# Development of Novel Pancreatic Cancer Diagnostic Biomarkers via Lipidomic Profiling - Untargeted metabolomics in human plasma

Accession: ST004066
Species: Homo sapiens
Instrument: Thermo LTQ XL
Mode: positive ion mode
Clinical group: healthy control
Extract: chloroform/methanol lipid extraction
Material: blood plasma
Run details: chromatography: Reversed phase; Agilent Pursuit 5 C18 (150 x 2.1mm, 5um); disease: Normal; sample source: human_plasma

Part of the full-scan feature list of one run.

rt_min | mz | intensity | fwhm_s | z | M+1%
0.11 | 149.116 | 4.1e5 | 4 | - | -
0.29 | 149.052 | 4.6e5 | 4 | - | -
0.53 | 149.022 | 4.5e5 | 6 | - | -
0.95 | 191.022 | 4.4e5 | 7 | - | -
1.04 | 185.116 | 4.8e5 | 5 | - | -
1.05 | 199.168 | 6.0e5 | 23 | - | -
1.08 | 121.121 | 4.1e7 | 17 | - | -
1.09 | 162.112 | 3.0e6 | 6 | - | -
1.09 | 138.906 | 1.8e6 | 2 | - | -
1.10 | 80.947 | 2.2e6 | 5 | - | -
1.10 | 114.066 | 1.4e6 | 12 | - | -
1.10 | 96.921 | 1.3e6 | 3 | - | -
1.12 | 203.052 | 1.1e7 | 10 | - | -
1.12 | 136.047 | 1.5e6 | 8 | - | -
1.15 | 184.093 | 1.3e6 | 2 | - | -
1.17 | 281.171 | 2.8e6 | 17 | - | -
1.17 | 232.895 | 1.1e6 | 2 | - | -
1.18 | 83.046 | 8.9e6 | 12 | - | -
1.18 | 90.976 | 4.3e6 | 11 | - | -
1.18 | 157.083 | 2.1e6 | 18 | - | -
1.20 | 219.025 | 4.1e6 | 12 | - | -
1.20 | 158.963 | 3.9e6 | 10 | - | -
1.20 | 106.950 | 1.5e6 | 8 | - | -
1.21 | 226.950 | 3.4e6 | 9 | - | -
1.21 | 301.140 | 2.9e6 | 19 | - | -
1.21 | 242.924 | 1.8e6 | 7 | - | -
1.21 | 140.067 | 1.4e6 | 8 | - | -
1.21 | 174.937 | 1.2e6 | 4 | - | -
1.22 | 217.104 | 1.5e6 | 7 | - | -
1.24 | 118.086 | 2.9e6 | 15 | - | -
1.28 | 135.002 | 1.0e6 | 2 | - | -
1.30 | 132.101 | 7.1e6 | 16 | - | -
1.30 | 166.085 | 2.8e6 | 11 | - | -
1.31 | 205.092 | 1.3e6 | 3 | - | -
1.33 | 205.074 | 1.1e6 | 2 | - | -
1.36 | 245.135 | 2.1e6 | 2 | - | -
1.39 | 145.016 | 2.4e6 | 11 | - | -
1.39 | 414.214 | 9.9e5 | 6 | - | -
1.42 | 205.074 | 2.4e6 | 9 | - | -
1.48 | 135.101 | 9.3e5 | 4 | - | -
1.48 | 229.140 | 4.1e6 | 6 | - | -
1.48 | 224.185 | 1.3e6 | 3 | - | -
1.51 | 207.158 | 3.8e6 | 5 | - | -
1.51 | 163.132 | 1.3e6 | 4 | - | -
1.52 | 359.202 | 2.1e6 | 4 | - | -
1.52 | 391.228 | 1.8e6 | 4 | - | -
1.55 | 121.122 | 3.8e7 | 19 | - | -
1.57 | 301.140 | 8.4e5 | 6 | - | -
1.66 | 405.244 | 9.9e5 | 3 | - | -
1.71 | 378.264 | 9.6e5 | 5 | - | -
1.72 | 121.122 | 3.6e7 | 16 | 1 | 7
1.72 | 103.111 | 1.7e7 | 160 | - | -
1.72 | 61.064 | 1.2e7 | 143 | - | -
1.73 | 79.075 | 3.8e6 | 168 | - | -
1.74 | 376.258 | 4.0e7 | 11 | 1 | 23
1.74 | 393.284 | 2.2e7 | 20 | - | -
1.77 | 398.239 | 1.0e7 | 28 | 1 | 21
1.77 | 394.287 | 4.9e6 | 20 | - | -
1.77 | 223.095 | 1.2e6 | 6 | - | -
1.77 | 263.088 | 1.1e6 | 6 | - | -
2.01 | 83.046 | 5.7e5 | 53 | - | -
2.09 | 316.247 | 8.5e5 | 9 | - | -
2.11 | 135.101 | 1.3e6 | 146 | - | -
2.11 | 260.192 | 6.1e5 | 29 | - | -
2.19 | 157.083 | 8.7e5 | 60 | - | -
2.28 | 260.236 | 3.5e6 | 6 | 1 | 20
2.38 | 121.121 | 3.6e7 | 52 | - | -
2.38 | 104.114 | 1.2e6 | 157 | - | -
2.45 | 199.168 | 6.3e5 | 56 | - | -
2.65 | 274.273 | 6.1e5 | 4 | - | -
2.75 | 280.161 | 7.5e5 | 30 | - | -
2.84 | 288.288 | 3.4e6 | 11 | 1 | 15
2.88 | 121.122 | 3.2e7 | 55 | - | -
2.88 | 281.171 | 6.7e6 | 7 | 1 | 14
2.88 | 313.142 | 1.3e6 | 4 | - | -
2.89 | 259.189 | 1.5e7 | 8 | 1 | 16
2.89 | 276.216 | 1.3e6 | 6 | - | -
2.89 | 185.116 | 1.2e6 | 8 | - | -
2.96 | 279.158 | 9.9e6 | 10 | 1 | 17
2.96 | 301.140 | 5.5e6 | 8 | 1 | 15
2.96 | 260.236 | 3.3e6 | 5 | - | -
2.96 | 205.084 | 2.6e6 | 8 | - | -
2.96 | 149.022 | 2.0e6 | 7 | - | -
3.00 | 145.016 | 6.4e5 | 7 | - | -
3.08 | 415.291 | 1.7e6 | 6 | - | -
3.09 | 393.310 | 2.4e7 | 5 | 1 | 26
3.10 | 288.288 | 2.1e6 | 9 | - | -
3.16 | 290.283 | 3.4e6 | 8 | - | -
3.29 | 111.116 | 3.6e6 | 5 | - | -
3.30 | 199.168 | 1.5e7 | 6 | 1 | 13
3.30 | 287.220 | 1.2e7 | 6 | 1 | 17
3.30 | 309.202 | 9.4e6 | 6 | 1 | 16
3.30 | 304.247 | 8.0e6 | 6 | 1 | 16
3.35 | 247.226 | 1.1e6 | 2 | - | -
3.35 | 280.161 | 8.3e5 | 23 | - | -
3.40 | 329.257 | 6.6e5 | 3 | - | -
3.44 | 260.192 | 6.3e5 | 28 | - | -
3.44 | 157.083 | 5.2e5 | 7 | - | -
3.49 | 468.306 | 3.0e6 | 5 | 1 | 23
3.49 | 490.288 | 6.8e5 | 3 | - | -
